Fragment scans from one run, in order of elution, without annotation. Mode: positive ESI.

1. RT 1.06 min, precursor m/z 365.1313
* 117.0895 -> 706
* 159.0753 -> 735
* 181.0798 -> 853
* 184.0828 -> 1000
* 205.7556 -> 647
* 209.8118 -> 235
* 210.0802 -> 235
* 230.0789 -> 471
* 235.1328 -> 530
* 247.1118 -> 676
* 249.0628 -> 559
* 250.0821 -> 559
* 250.9426 -> 265
* 280.8819 -> 530
* 282.0446 -> 206
* 321.0107 -> 559
* 335.1463 -> 559
* 335.8138 -> 235
* 338.9156 -> 471
* 343.1006 -> 706
* 346.1506 -> 559
* 363.0928 -> 647

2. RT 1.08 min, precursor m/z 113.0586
* 85.0662 -> 333
* 113.0590 -> 1000

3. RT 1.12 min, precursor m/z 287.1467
* 113.0607 -> 1000
* 143.1128 -> 131
* 157.0794 -> 177
* 159.0900 -> 150
* 183.1137 -> 170
* 195.7921 -> 91
* 203.0021 -> 144
* 203.1298 -> 65
* 208.9698 -> 124
* 217.2168 -> 203
* 225.1092 -> 118
* 227.0255 -> 150
* 227.0556 -> 131
* 231.0793 -> 144
* 253.0189 -> 170
* 261.0582 -> 124
* 270.2828 -> 177
* 270.9807 -> 111
* 285.1273 -> 183

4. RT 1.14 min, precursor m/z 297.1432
* 132.0797 -> 445
* 139.0515 -> 1000
* 140.0584 -> 844
* 141.0902 -> 378
* 143.1104 -> 755
* 188.0730 -> 578
* 212.0760 -> 400
* 229.0645 -> 244
* 237.0723 -> 356
* 239.1096 -> 822
* 261.1097 -> 733
* 271.0135 -> 356
* 275.2592 -> 356
* 279.1351 -> 489
* 279.9908 -> 600
* 292.8547 -> 489
* 295.1494 -> 400

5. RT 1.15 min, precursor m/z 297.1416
* 134.0668 -> 101
* 139.0491 -> 395
* 153.0472 -> 235
* 160.9896 -> 219
* 181.1436 -> 185
* 208.0668 -> 361
* 229.0283 -> 118
* 235.0620 -> 219
* 244.0372 -> 92
* 259.0926 -> 177
* 260.9841 -> 151
* 263.1183 -> 252
* 263.2055 -> 202
* 271.9945 -> 50
* 273.0103 -> 92
* 277.1257 -> 160
* 278.0315 -> 193
* 281.2084 -> 210
* 297.1444 -> 1000

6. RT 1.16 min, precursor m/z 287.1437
* 113.0587 -> 1000
* 114.0608 -> 173
* 115.0659 -> 227
* 142.0831 -> 220
* 155.0691 -> 160
* 209.1627 -> 40
* 211.1084 -> 160
* 212.2500 -> 73
* 228.9017 -> 127
* 228.9469 -> 173
* 228.9711 -> 173
* 229.0223 -> 173
* 229.1037 -> 53
* 233.0694 -> 140
* 243.0520 -> 180
* 246.8983 -> 140
* 263.0149 -> 120
* 265.1962 -> 173
* 267.0545 -> 227
* 271.0232 -> 240
* 285.1326 -> 160

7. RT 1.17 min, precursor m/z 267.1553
* 93.0725 -> 115
* 134.0115 -> 145
* 164.0207 -> 90
* 180.9963 -> 111
* 187.0039 -> 120
* 196.9530 -> 103
* 208.0094 -> 111
* 224.1779 -> 158
* 229.0283 -> 103
* 231.1731 -> 120
* 246.0573 -> 94
* 248.0903 -> 137
* 249.0119 -> 141
* 249.0856 -> 132
* 249.2036 -> 94
* 251.1881 -> 103
* 255.1012 -> 120
* 259.9813 -> 141
* 261.1385 -> 107
* 265.0957 -> 115
* 265.1443 -> 184
* 267.1557 -> 1000

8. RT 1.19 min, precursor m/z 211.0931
* 105.0346 -> 339
* 105.0506 -> 193
* 113.0580 -> 165
* 125.0575 -> 165
* 135.0461 -> 211
* 140.1053 -> 183
* 149.0605 -> 1000
* 150.0721 -> 229
* 153.0914 -> 229
* 165.0525 -> 165
* 167.0644 -> 211
* 170.0818 -> 193
* 176.0338 -> 202
* 181.0871 -> 211
* 191.0420 -> 284
* 192.0839 -> 183
* 193.0401 -> 202
* 193.1591 -> 220
* 206.9821 -> 193
* 211.0922 -> 266

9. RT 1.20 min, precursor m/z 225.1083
* 90.9767 -> 154
* 123.0811 -> 140
* 127.1116 -> 189
* 137.0903 -> 147
* 159.9676 -> 154
* 165.0883 -> 196
* 167.0747 -> 154
* 183.9848 -> 140
* 188.0704 -> 182
* 195.1348 -> 126
* 207.0595 -> 140
* 209.1855 -> 154
* 225.1092 -> 1000

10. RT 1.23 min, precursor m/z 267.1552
* 117.8705 -> 43
* 163.0707 -> 144
* 207.0626 -> 201
* 209.0763 -> 151
* 209.1195 -> 137
* 223.1206 -> 216
* 244.0247 -> 166
* 249.0872 -> 417
* 250.0279 -> 130
* 250.0555 -> 158
* 251.1017 -> 194
* 257.9910 -> 180
* 265.1378 -> 144
* 267.1590 -> 1000

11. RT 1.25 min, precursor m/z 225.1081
* 123.0681 -> 103
* 125.0578 -> 162
* 137.9617 -> 206
* 160.9720 -> 272
* 165.0977 -> 198
* 167.1446 -> 110
* 177.9603 -> 228
* 184.9752 -> 140
* 185.0781 -> 162
* 191.0314 -> 162
* 192.9077 -> 154
* 206.9845 -> 287
* 207.0312 -> 118
* 207.0828 -> 250
* 209.1611 -> 221
* 210.0567 -> 169
* 214.1868 -> 140
* 215.0271 -> 147
* 225.1110 -> 1000

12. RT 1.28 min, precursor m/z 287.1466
* 84.9356 -> 221
* 113.0595 -> 1000
* 114.0618 -> 148
* 145.1064 -> 215
* 160.8908 -> 181
* 175.0259 -> 114
* 205.0927 -> 188
* 243.0237 -> 134
* 252.9046 -> 121
* 269.0267 -> 114
* 277.0326 -> 81
* 279.0648 -> 208
* 281.2615 -> 121
* 283.9095 -> 40
* 285.1255 -> 81

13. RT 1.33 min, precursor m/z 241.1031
* 105.0325 -> 59
* 141.0927 -> 119
* 163.0277 -> 86
* 183.0977 -> 46
* 191.0095 -> 76
* 221.0405 -> 119
* 223.0912 -> 86
* 225.1005 -> 86
* 241.1059 -> 1000

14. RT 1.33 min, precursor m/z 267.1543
* 164.1025 -> 141
* 171.8816 -> 122
* 179.1072 -> 83
* 183.0061 -> 122
* 183.1031 -> 141
* 185.0430 -> 199
* 203.0477 -> 147
* 209.1169 -> 128
* 232.1433 -> 179
* 248.0797 -> 70
* 249.0656 -> 173
* 249.0900 -> 250
* 249.1442 -> 154
* 251.1032 -> 179
* 265.1090 -> 103
* 267.1551 -> 1000

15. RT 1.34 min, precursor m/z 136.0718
* 86.0609 -> 20
* 111.9809 -> 80
* 118.0654 -> 87
* 118.9564 -> 107
* 122.0365 -> 67
* 136.0739 -> 1000

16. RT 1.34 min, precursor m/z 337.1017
* 84.0827 -> 130
* 122.0475 -> 68
* 173.0560 -> 82
* 179.0566 -> 65
* 183.0977 -> 85
* 190.0145 -> 55
* 205.0956 -> 68
* 220.0498 -> 51
* 221.1027 -> 92
* 223.0972 -> 78
* 223.1209 -> 92
* 225.1125 -> 154
* 259.9785 -> 109
* 272.9021 -> 102
* 279.0056 -> 58
* 301.8935 -> 102
* 304.0565 -> 65
* 308.8990 -> 75
* 319.1256 -> 55
* 335.1495 -> 51
* 337.1039 -> 1000

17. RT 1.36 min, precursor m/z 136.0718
* 135.0973 -> 75
* 136.0727 -> 1000

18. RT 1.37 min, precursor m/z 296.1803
* 83.0396 -> 91
* 114.0939 -> 61
* 138.0623 -> 68
* 139.0516 -> 107
* 165.0554 -> 81
* 183.0996 -> 1000
* 184.0744 -> 94
* 184.1025 -> 165
* 185.1053 -> 74
* 188.9562 -> 97
* 191.0807 -> 104
* 197.0063 -> 91
* 210.9813 -> 71
* 228.1403 -> 71
* 229.0767 -> 81
* 236.0464 -> 74
* 239.1436 -> 110
* 241.1774 -> 97
* 261.1245 -> 81
* 277.0961 -> 61
* 280.1143 -> 113
* 285.0656 -> 68

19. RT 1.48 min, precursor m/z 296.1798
* 114.0918 -> 66
* 139.0469 -> 83
* 149.0603 -> 52
* 163.0785 -> 97
* 182.0858 -> 83
* 183.0114 -> 73
* 183.0653 -> 90
* 183.0990 -> 1000
* 184.1010 -> 201
* 184.1366 -> 93
* 191.0838 -> 62
* 219.0700 -> 114
* 224.0588 -> 93
* 268.0091 -> 55
* 272.0605 -> 114
* 272.1163 -> 100
* 275.0809 -> 100
* 279.1386 -> 69

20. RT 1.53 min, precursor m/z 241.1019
* 107.0770 -> 85
* 107.0915 -> 144
* 162.1008 -> 135
* 163.0733 -> 197
* 167.0956 -> 94
* 179.0191 -> 152
* 182.0857 -> 121
* 183.0984 -> 81
* 199.0632 -> 121
* 205.1186 -> 63
* 205.1899 -> 117
* 207.1358 -> 144
* 209.0620 -> 139
* 222.0748 -> 90
* 222.1668 -> 121
* 223.0463 -> 117
* 225.0704 -> 45
* 241.1041 -> 1000

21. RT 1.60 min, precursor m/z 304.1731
* 113.0590 -> 1000
* 113.0922 -> 265
* 116.0701 -> 274
* 151.0412 -> 230
* 153.0548 -> 310
* 165.0888 -> 133
* 172.0802 -> 177
* 189.0823 -> 159
* 194.2184 -> 265
* 203.0109 -> 186
* 207.0601 -> 195
* 209.0795 -> 203
* 227.0799 -> 345
* 241.0725 -> 124
* 246.0670 -> 177
* 247.0552 -> 159
* 257.1413 -> 142
* 275.0547 -> 168
* 277.0764 -> 177
* 285.0591 -> 319
* 287.1306 -> 177
* 302.1982 -> 142

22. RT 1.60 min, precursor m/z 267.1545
* 101.0623 -> 214
* 147.0516 -> 107
* 183.0950 -> 176
* 216.0915 -> 237
* 218.0574 -> 221
* 221.0338 -> 206
* 225.0378 -> 99
* 225.1215 -> 229
* 232.0949 -> 115
* 245.9952 -> 160
* 249.0657 -> 137
* 249.1380 -> 191
* 251.1538 -> 198
* 267.1578 -> 1000

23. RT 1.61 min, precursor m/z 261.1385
* 114.0598 -> 361
* 125.0955 -> 289
* 130.0483 -> 313
* 132.1030 -> 1000
* 156.1149 -> 193
* 159.0912 -> 349
* 162.1869 -> 289
* 170.1132 -> 397
* 191.1083 -> 337
* 198.1130 -> 590
* 207.1056 -> 241
* 209.1483 -> 265
* 215.0152 -> 241
* 215.1275 -> 241
* 227.1725 -> 169
* 237.9561 -> 313
* 242.9929 -> 193
* 243.0177 -> 253
* 243.0581 -> 470
* 244.1180 -> 373
* 245.0943 -> 530
* 245.1240 -> 217

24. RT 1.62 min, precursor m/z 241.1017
* 102.0898 -> 211
* 113.0581 -> 102
* 141.0050 -> 133
* 143.9645 -> 180
* 152.9807 -> 234
* 181.0820 -> 273
* 183.1001 -> 234
* 183.1810 -> 219
* 186.0953 -> 188
* 189.1313 -> 148
* 193.0818 -> 234
* 197.1207 -> 250
* 199.0940 -> 211
* 201.0263 -> 180
* 205.0871 -> 148
* 209.0388 -> 281
* 218.0805 -> 195
* 219.0285 -> 78
* 222.1163 -> 188
* 223.0373 -> 195
* 223.1414 -> 203
* 241.1054 -> 1000

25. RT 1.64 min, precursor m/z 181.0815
* 90.9406 -> 290
* 93.0685 -> 263
* 131.9697 -> 211
* 141.9495 -> 272
* 145.0296 -> 246
* 147.1164 -> 184
* 159.9712 -> 105
* 163.0782 -> 175
* 165.0900 -> 263
* 181.0802 -> 1000

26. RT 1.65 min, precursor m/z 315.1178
* 115.0956 -> 238
* 147.0753 -> 164
* 149.0370 -> 279
* 149.0590 -> 1000
* 192.9488 -> 213
* 203.1068 -> 139
* 225.1149 -> 197
* 235.9847 -> 115
* 245.0677 -> 246
* 251.0773 -> 238
* 269.1933 -> 229
* 274.0145 -> 164
* 284.9809 -> 49
* 285.0683 -> 131
* 297.0508 -> 131
* 313.1302 -> 131
* 313.1866 -> 131
* 313.2395 -> 180

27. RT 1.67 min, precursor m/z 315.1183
* 105.0354 -> 404
* 118.0479 -> 211
* 129.1008 -> 239
* 149.0613 -> 1000
* 149.0984 -> 330
* 150.0721 -> 248
* 177.0899 -> 183
* 209.0447 -> 165
* 214.0994 -> 239
* 217.9101 -> 55
* 242.0441 -> 321
* 244.0155 -> 330
* 245.1086 -> 202
* 251.9147 -> 229
* 262.0147 -> 275
* 268.9226 -> 193
* 269.8673 -> 312
* 295.0194 -> 174
* 295.1836 -> 312
* 297.0616 -> 174
* 297.0890 -> 239
* 313.1837 -> 156

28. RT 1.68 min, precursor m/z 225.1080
* 105.0325 -> 464
* 116.0122 -> 179
* 121.0989 -> 196
* 123.0837 -> 196
* 127.1152 -> 232
* 127.1488 -> 188
* 128.9946 -> 268
* 136.0783 -> 348
* 149.0628 -> 348
* 153.0228 -> 232
* 153.0425 -> 188
* 158.9998 -> 357
* 161.0631 -> 366
* 172.9748 -> 170
* 177.0556 -> 196
* 183.0896 -> 188
* 194.0630 -> 205
* 206.9798 -> 214
* 207.1031 -> 241
* 207.1366 -> 223
* 209.0651 -> 214
* 225.1092 -> 1000

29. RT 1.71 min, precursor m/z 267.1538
* 127.0791 -> 240
* 133.1577 -> 73
* 133.9747 -> 180
* 141.0974 -> 133
* 146.0149 -> 267
* 185.0673 -> 327
* 191.0727 -> 187
* 245.0183 -> 200
* 247.0612 -> 120
* 248.8926 -> 100
* 249.0592 -> 227
* 249.1491 -> 233
* 250.0816 -> 120
* 250.1730 -> 160
* 253.1299 -> 73
* 257.1092 -> 167
* 263.0118 -> 127
* 267.1557 -> 1000

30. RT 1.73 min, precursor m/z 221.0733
* 83.0705 -> 456
* 105.0325 -> 439
* 114.0642 -> 1000
* 161.0984 -> 386
* 167.1060 -> 386
* 173.0140 -> 386
* 181.0849 -> 298
* 186.1499 -> 439
* 198.0588 -> 333
* 202.0698 -> 403
* 209.0506 -> 509
* 216.0153 -> 316
* 218.0485 -> 649

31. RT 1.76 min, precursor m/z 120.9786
* 84.9607 -> 1000
* 102.9670 -> 200
* 120.9792 -> 217

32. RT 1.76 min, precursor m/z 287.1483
* 113.0371 -> 114
* 113.0588 -> 1000
* 114.0591 -> 160
* 115.0767 -> 166
* 116.0701 -> 149
* 183.0626 -> 120
* 197.0818 -> 103
* 199.0942 -> 103
* 227.1667 -> 183
* 243.0553 -> 154
* 245.1493 -> 177
* 262.0342 -> 114
* 264.0529 -> 143
* 266.0435 -> 154
* 267.2598 -> 109
* 268.0287 -> 97
* 269.0109 -> 160
* 271.2005 -> 154
* 275.1371 -> 131
* 278.1347 -> 160
* 285.1233 -> 109
* 285.1313 -> 63

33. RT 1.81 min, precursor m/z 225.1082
* 95.0465 -> 102
* 151.1123 -> 205
* 184.9646 -> 157
* 203.0337 -> 260
* 206.9800 -> 165
* 207.0631 -> 213
* 209.0854 -> 236
* 225.1084 -> 1000

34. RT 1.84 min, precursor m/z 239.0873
* 103.0683 -> 711
* 124.9779 -> 467
* 131.0703 -> 689
* 141.9505 -> 422
* 144.0916 -> 467
* 163.0813 -> 600
* 195.1192 -> 511
* 207.0631 -> 378
* 209.0999 -> 556
* 223.1279 -> 556
* 223.2045 -> 400
* 239.0876 -> 1000

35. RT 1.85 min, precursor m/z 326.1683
* 95.0446 -> 90
* 110.0714 -> 70
* 138.1023 -> 72
* 156.0785 -> 165
* 163.0838 -> 75
* 183.1005 -> 75
* 207.1519 -> 82
* 209.0943 -> 67
* 211.1436 -> 108
* 237.1188 -> 93
* 238.1995 -> 67
* 247.1179 -> 75
* 264.1730 -> 72
* 265.1579 -> 88
* 291.1979 -> 70
* 307.1912 -> 82
* 308.1604 -> 121
* 309.0358 -> 72
* 309.1654 -> 88
* 310.0800 -> 77
* 324.1259 -> 67
* 326.1721 -> 1000

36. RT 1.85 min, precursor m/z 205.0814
* 99.0822 -> 684
* 105.0346 -> 763
* 118.0676 -> 579
* 134.9494 -> 526
* 141.0895 -> 1000
* 147.0372 -> 579
* 147.1145 -> 526
* 151.0780 -> 526
* 152.0170 -> 1000
* 152.9983 -> 947
* 161.1871 -> 289
* 171.0994 -> 316
* 173.0063 -> 579
* 179.0008 -> 711
* 200.0257 -> 605

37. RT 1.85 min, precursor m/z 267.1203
* 107.0608 -> 405
* 155.1042 -> 649
* 158.9798 -> 730
* 159.1255 -> 1000
* 161.0101 -> 270
* 177.0505 -> 811
* 181.0690 -> 514
* 219.2059 -> 460
* 226.9810 -> 379
* 227.0305 -> 649
* 233.1186 -> 703
* 238.1134 -> 757
* 239.0547 -> 838
* 250.0757 -> 622
* 250.2049 -> 514

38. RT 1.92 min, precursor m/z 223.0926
* 83.0887 -> 66
* 84.0810 -> 60
* 99.0346 -> 60
* 115.0768 -> 82
* 124.0046 -> 76
* 143.0369 -> 76
* 149.0241 -> 60
* 150.8652 -> 39
* 155.1042 -> 91
* 179.1127 -> 79
* 179.1474 -> 69
* 182.9928 -> 60
* 185.0229 -> 73
* 193.1404 -> 45
* 206.0928 -> 54
* 214.0998 -> 82
* 221.0388 -> 115
* 223.0953 -> 1000

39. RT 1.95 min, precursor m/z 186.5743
* 105.0345 -> 293
* 108.0893 -> 275
* 111.0871 -> 239
* 131.0838 -> 266
* 134.0186 -> 266
* 134.0439 -> 275
* 140.1174 -> 275
* 142.0144 -> 220
* 148.0491 -> 422
* 153.0942 -> 220
* 157.0546 -> 211
* 161.0302 -> 229
* 166.0644 -> 1000
* 167.0777 -> 239
* 169.0850 -> 266
* 175.0658 -> 321
* 184.0771 -> 248
* 185.0213 -> 229

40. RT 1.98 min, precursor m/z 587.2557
* 183.0447 -> 271
* 201.0561 -> 279
* 224.0414 -> 565
* 243.0651 -> 328
* 252.0860 -> 336
* 258.1518 -> 271
* 267.1008 -> 312
* 268.0966 -> 353
* 275.1597 -> 541
* 276.1643 -> 475
* 297.1423 -> 828
* 311.1435 -> 303
* 311.1642 -> 328
* 312.1867 -> 565
* 313.1161 -> 500
* 329.1093 -> 812
* 373.1041 -> 353
* 391.8548 -> 279
* 450.1846 -> 287
* 450.6853 -> 394
* 459.1826 -> 312
* 587.2578 -> 1000

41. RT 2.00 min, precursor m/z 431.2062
* 97.9906 -> 176
* 111.0755 -> 207
* 117.0358 -> 176
* 132.1100 -> 181
* 147.0761 -> 228
* 179.0704 -> 171
* 219.0353 -> 202
* 220.0799 -> 187
* 221.0915 -> 223
* 223.0972 -> 270
* 225.1160 -> 192
* 233.0776 -> 549
* 257.1527 -> 1000
* 262.1221 -> 171
* 275.1598 -> 285
* 287.0301 -> 192
* 327.1344 -> 176
* 329.1114 -> 254
* 330.1019 -> 171
* 331.1013 -> 202
* 426.7422 -> 171
* 429.2844 -> 238

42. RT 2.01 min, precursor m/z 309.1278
* 110.0716 -> 46
* 121.0399 -> 51
* 122.0785 -> 48
* 147.0711 -> 40
* 155.1093 -> 30
* 158.0823 -> 37
* 166.0955 -> 30
* 202.8750 -> 40
* 212.1288 -> 27
* 213.2324 -> 38
* 226.9091 -> 35
* 241.1037 -> 37
* 245.0188 -> 29
* 257.1544 -> 38
* 262.1540 -> 44
* 264.0243 -> 44
* 279.1325 -> 38
* 286.9825 -> 37
* 289.0239 -> 30
* 292.1334 -> 34
* 307.1565 -> 37
* 309.1317 -> 1000

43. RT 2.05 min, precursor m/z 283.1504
* 113.0605 -> 138
* 127.0703 -> 118
* 138.1280 -> 53
* 177.1219 -> 110
* 182.0510 -> 110
* 204.0934 -> 65
* 206.0870 -> 98
* 211.1117 -> 98
* 224.0889 -> 77
* 225.1036 -> 106
* 228.0924 -> 171
* 232.1526 -> 142
* 241.1035 -> 122
* 261.1036 -> 69
* 263.0186 -> 98
* 264.0721 -> 85
* 265.0281 -> 106
* 265.1396 -> 195
* 266.1380 -> 114
* 267.1428 -> 110
* 281.1154 -> 94
* 283.1490 -> 1000

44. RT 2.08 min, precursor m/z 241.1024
* 83.0505 -> 177
* 109.0708 -> 118
* 123.0792 -> 195
* 135.1159 -> 130
* 139.0493 -> 195
* 145.0420 -> 112
* 151.0403 -> 290
* 159.1103 -> 154
* 161.0984 -> 142
* 163.1091 -> 124
* 177.0064 -> 243
* 181.0259 -> 142
* 183.0627 -> 142
* 190.0447 -> 130
* 193.1098 -> 124
* 207.1345 -> 112
* 211.9950 -> 124
* 219.0465 -> 195
* 222.1107 -> 148
* 223.0585 -> 160
* 223.1388 -> 112
* 241.1049 -> 1000

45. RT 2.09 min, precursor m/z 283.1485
* 89.0573 -> 697
* 95.0873 -> 581
* 97.0293 -> 674
* 103.0379 -> 930
* 107.0649 -> 721
* 110.9487 -> 697
* 139.0423 -> 628
* 158.9948 -> 697
* 167.1010 -> 930
* 174.9738 -> 651
* 177.1114 -> 535
* 185.0811 -> 535
* 193.0905 -> 697
* 216.9971 -> 674
* 217.0388 -> 697
* 223.0956 -> 837
* 225.0707 -> 767
* 239.1470 -> 628
* 263.2350 -> 605
* 265.1027 -> 1000
* 265.1487 -> 535
* 281.1521 -> 976

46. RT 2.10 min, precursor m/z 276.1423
* 99.0782 -> 143
* 111.0767 -> 138
* 116.0347 -> 515
* 120.0777 -> 173
* 123.0837 -> 122
* 130.0531 -> 168
* 136.0714 -> 117
* 139.0776 -> 168
* 146.1186 -> 163
* 149.0945 -> 153
* 162.0388 -> 627
* 162.0655 -> 143
* 215.1675 -> 138
* 225.1454 -> 128
* 230.1317 -> 199
* 237.0727 -> 153
* 256.1524 -> 122
* 257.1419 -> 184
* 259.0931 -> 224
* 260.1208 -> 148
* 269.0667 -> 158
* 276.1397 -> 1000

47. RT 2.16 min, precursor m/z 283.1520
* 133.0838 -> 117
* 137.0627 -> 136
* 139.1099 -> 97
* 169.0911 -> 131
* 185.0560 -> 107
* 199.0263 -> 136
* 205.0498 -> 97
* 205.1182 -> 121
* 217.0286 -> 121
* 217.0961 -> 141
* 218.0478 -> 97
* 223.0905 -> 117
* 230.2834 -> 92
* 236.1253 -> 107
* 247.0512 -> 68
* 249.1476 -> 160
* 253.0850 -> 107
* 265.1359 -> 121
* 267.1158 -> 136
* 267.1516 -> 92
* 279.1179 -> 180
* 283.1488 -> 1000

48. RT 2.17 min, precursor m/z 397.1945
* 99.0283 -> 889
* 109.0643 -> 944
* 141.0687 -> 1000
* 172.0744 -> 584
* 175.0469 -> 695
* 183.0621 -> 778
* 200.0981 -> 722
* 209.0788 -> 556
* 239.0938 -> 639
* 253.1071 -> 695
* 267.1549 -> 750
* 273.1086 -> 722
* 279.1312 -> 750
* 300.1822 -> 639
* 309.0871 -> 806
* 325.0718 -> 917
* 327.0136 -> 889
* 329.0912 -> 695
* 338.1337 -> 639
* 379.1690 -> 639
* 387.1361 -> 667
* 395.1654 -> 750

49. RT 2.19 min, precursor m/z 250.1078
* 110.0902 -> 325
* 122.0308 -> 1000
* 125.0957 -> 604
* 159.0751 -> 790
* 175.1212 -> 535
* 181.0554 -> 582
* 183.1084 -> 418
* 185.0944 -> 721
* 191.0177 -> 837
* 195.1408 -> 721
* 197.1154 -> 395
* 211.0913 -> 976
* 215.0242 -> 442
* 215.1352 -> 651
* 219.0140 -> 325
* 221.0612 -> 488
* 234.9920 -> 418
* 239.0728 -> 465

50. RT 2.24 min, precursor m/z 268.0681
* 99.0405 -> 1000
* 111.0452 -> 703
* 136.9998 -> 730
* 141.0905 -> 649
* 153.1559 -> 324
* 167.0366 -> 703
* 180.0788 -> 919
* 180.1803 -> 595
* 185.1379 -> 378
* 189.1207 -> 378
* 209.1113 -> 270
* 225.1185 -> 568
* 227.0559 -> 405
* 231.1342 -> 459
* 235.0930 -> 784
* 246.8455 -> 378
* 247.7318 -> 405
* 249.0752 -> 270
* 249.1129 -> 973
* 251.0812 -> 622
* 251.1254 -> 487
* 255.0317 -> 838

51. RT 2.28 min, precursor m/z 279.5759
* 96.0393 -> 168
* 110.0736 -> 182
* 158.9961 -> 155
* 185.0802 -> 555
* 186.0840 -> 264
* 191.0399 -> 191
* 194.0464 -> 182
* 197.0820 -> 186
* 201.0042 -> 205
* 208.0299 -> 186
* 211.0579 -> 223
* 221.0111 -> 155
* 223.0051 -> 150
* 224.1366 -> 150
* 232.0615 -> 259
* 259.0639 -> 1000
* 268.0695 -> 777
* 269.0700 -> 182
* 271.0565 -> 159
* 275.0218 -> 155
* 277.0750 -> 504
* 278.0719 -> 168

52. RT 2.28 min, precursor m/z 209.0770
* 105.0366 -> 142
* 117.0657 -> 137
* 121.1012 -> 169
* 137.0955 -> 126
* 149.0605 -> 120
* 149.0799 -> 175
* 153.0919 -> 158
* 174.1371 -> 131
* 175.1398 -> 98
* 176.8571 -> 33
* 179.0088 -> 126
* 181.0904 -> 87
* 191.0014 -> 131
* 191.0812 -> 153
* 193.0491 -> 158
* 194.0581 -> 115
* 199.0327 -> 93
* 209.0769 -> 1000

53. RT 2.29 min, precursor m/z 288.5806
* 99.0762 -> 236
* 146.9962 -> 268
* 151.1074 -> 236
* 158.0872 -> 285
* 179.0914 -> 260
* 185.0785 -> 545
* 193.0435 -> 260
* 195.1104 -> 260
* 202.0360 -> 244
* 208.1276 -> 342
* 211.0510 -> 342
* 214.0560 -> 293
* 243.0121 -> 252
* 244.0712 -> 268
* 245.1028 -> 317
* 258.9935 -> 260
* 259.0578 -> 244
* 259.0746 -> 301
* 267.0160 -> 260
* 267.0550 -> 244
* 268.0739 -> 561
* 277.0782 -> 1000

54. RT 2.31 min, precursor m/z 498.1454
* 133.0483 -> 230
* 185.0810 -> 1000
* 197.0829 -> 235
* 232.7415 -> 164
* 251.0905 -> 174
* 251.1275 -> 202
* 252.1278 -> 202
* 259.0593 -> 174
* 267.1252 -> 164
* 276.0827 -> 183
* 299.1099 -> 244
* 311.1150 -> 164
* 315.0904 -> 160
* 346.1353 -> 174
* 350.7523 -> 169
* 362.1367 -> 193
* 369.1227 -> 202
* 416.9207 -> 253
* 426.9837 -> 164
* 430.6581 -> 211
* 471.3629 -> 160
* 498.1521 -> 441

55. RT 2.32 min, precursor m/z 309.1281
* 116.0187 -> 67
* 116.0702 -> 52
* 132.9649 -> 56
* 137.1048 -> 67
* 147.0782 -> 52
* 161.0000 -> 52
* 161.0596 -> 61
* 162.0236 -> 119
* 163.0248 -> 59
* 166.0780 -> 121
* 179.0141 -> 54
* 179.0504 -> 115
* 181.0448 -> 54
* 193.0491 -> 84
* 195.0770 -> 59
* 241.9484 -> 54
* 245.0810 -> 96
* 289.0947 -> 59
* 291.0857 -> 59
* 299.1388 -> 61
* 307.1273 -> 69
* 309.1327 -> 1000

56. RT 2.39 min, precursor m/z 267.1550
* 120.0823 -> 162
* 125.0983 -> 120
* 163.0765 -> 168
* 167.0679 -> 174
* 176.0770 -> 126
* 177.0852 -> 144
* 179.0677 -> 168
* 185.0950 -> 210
* 187.0917 -> 156
* 204.0825 -> 144
* 205.0851 -> 150
* 209.1155 -> 210
* 219.0176 -> 198
* 219.0736 -> 150
* 229.0232 -> 138
* 247.0870 -> 168
* 249.1008 -> 180
* 249.1465 -> 264
* 251.1985 -> 150
* 255.2008 -> 192
* 265.1162 -> 138
* 267.1565 -> 1000

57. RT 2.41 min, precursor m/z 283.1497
* 86.0944 -> 170
* 121.0641 -> 165
* 152.0737 -> 154
* 157.1074 -> 176
* 171.1075 -> 154
* 185.1194 -> 165
* 203.1107 -> 132
* 205.1194 -> 198
* 209.1174 -> 132
* 223.0531 -> 132
* 225.1113 -> 154
* 231.1316 -> 203
* 238.1015 -> 148
* 239.0859 -> 132
* 246.1301 -> 143
* 262.1253 -> 137
* 265.1382 -> 489
* 267.0685 -> 143
* 267.1987 -> 137
* 276.1000 -> 198
* 281.1478 -> 176
* 283.1513 -> 1000

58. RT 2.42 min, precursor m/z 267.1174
* 105.0347 -> 252
* 110.0779 -> 259
* 119.0891 -> 189
* 133.0155 -> 245
* 143.0180 -> 259
* 149.0996 -> 238
* 165.0737 -> 182
* 167.1064 -> 189
* 191.1393 -> 189
* 193.0852 -> 231
* 201.9627 -> 182
* 204.8797 -> 147
* 207.1120 -> 161
* 223.0956 -> 231
* 231.1345 -> 147
* 232.1711 -> 196
* 233.1340 -> 147
* 249.0755 -> 175
* 250.1201 -> 196
* 251.1289 -> 231
* 251.1668 -> 189
* 267.1183 -> 1000

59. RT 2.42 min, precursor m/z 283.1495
* 99.0466 -> 159
* 101.1125 -> 183
* 139.1036 -> 159
* 171.1230 -> 152
* 180.9888 -> 152
* 183.1007 -> 226
* 193.9995 -> 146
* 195.0411 -> 238
* 207.1034 -> 152
* 209.1214 -> 189
* 211.1265 -> 159
* 216.1036 -> 238
* 221.0262 -> 201
* 227.0592 -> 207
* 239.0980 -> 146
* 247.1401 -> 183
* 249.1541 -> 165
* 265.0998 -> 171
* 265.1428 -> 207
* 266.1386 -> 159
* 281.1511 -> 287
* 283.1512 -> 1000

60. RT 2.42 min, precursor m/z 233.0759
* 123.0419 -> 127
* 147.1171 -> 190
* 158.1174 -> 176
* 159.0001 -> 162
* 160.9901 -> 183
* 171.0006 -> 253
* 174.1058 -> 260
* 179.0036 -> 155
* 179.1049 -> 204
* 186.9364 -> 155
* 189.1264 -> 268
* 192.0728 -> 190
* 203.0935 -> 176
* 204.1496 -> 197
* 207.1378 -> 155
* 214.0242 -> 106
* 214.9225 -> 162
* 219.0139 -> 197
* 222.0874 -> 239
* 230.8379 -> 141
* 231.0921 -> 232
* 233.0766 -> 1000

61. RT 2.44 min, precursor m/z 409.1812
* 87.0708 -> 89
* 134.0325 -> 97
* 141.0219 -> 64
* 151.0731 -> 67
* 157.0822 -> 74
* 158.9999 -> 72
* 185.0458 -> 74
* 203.0535 -> 67
* 206.0898 -> 79
* 209.0803 -> 99
* 231.0948 -> 77
* 239.0854 -> 72
* 241.1004 -> 72
* 247.1241 -> 69
* 256.0918 -> 69
* 258.1547 -> 77
* 268.0797 -> 124
* 323.1370 -> 64
* 363.0963 -> 74
* 391.1530 -> 79
* 407.1834 -> 92
* 409.1823 -> 1000

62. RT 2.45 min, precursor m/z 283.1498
* 81.0232 -> 162
* 110.0798 -> 132
* 121.0989 -> 114
* 140.0445 -> 110
* 149.0969 -> 123
* 155.1041 -> 136
* 164.1843 -> 105
* 201.0267 -> 145
* 222.0752 -> 149
* 223.0913 -> 127
* 225.0468 -> 105
* 237.0666 -> 105
* 259.0290 -> 132
* 260.9781 -> 118
* 261.0650 -> 145
* 262.2150 -> 127
* 265.1373 -> 211
* 265.1850 -> 132
* 275.0779 -> 171
* 277.0069 -> 132
* 278.0420 -> 110
* 283.1497 -> 1000

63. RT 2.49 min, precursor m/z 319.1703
* 93.0650 -> 106
* 99.0465 -> 98
* 111.0788 -> 150
* 113.0711 -> 102
* 120.0799 -> 138
* 127.0726 -> 134
* 149.0630 -> 130
* 181.0771 -> 98
* 183.0763 -> 102
* 193.0530 -> 154
* 207.0918 -> 130
* 222.0694 -> 146
* 249.1018 -> 110
* 260.0879 -> 106
* 263.0026 -> 106
* 265.0574 -> 106
* 265.1521 -> 118
* 267.0536 -> 138
* 275.0516 -> 126
* 285.1265 -> 142
* 287.0532 -> 102
* 319.1745 -> 1000

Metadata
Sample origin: Homo sapiens
MS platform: maXis
Study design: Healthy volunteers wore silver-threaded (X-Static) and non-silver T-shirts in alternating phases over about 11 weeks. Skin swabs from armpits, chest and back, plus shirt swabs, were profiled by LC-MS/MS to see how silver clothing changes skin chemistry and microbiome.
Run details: method: reverse phase C18, positive ESI, Maxis Impact II; clinical group: healthy; material: skin swab, armpit; time: Week 4
Data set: Lululemon clothes study
Keywords: clothes, beauty
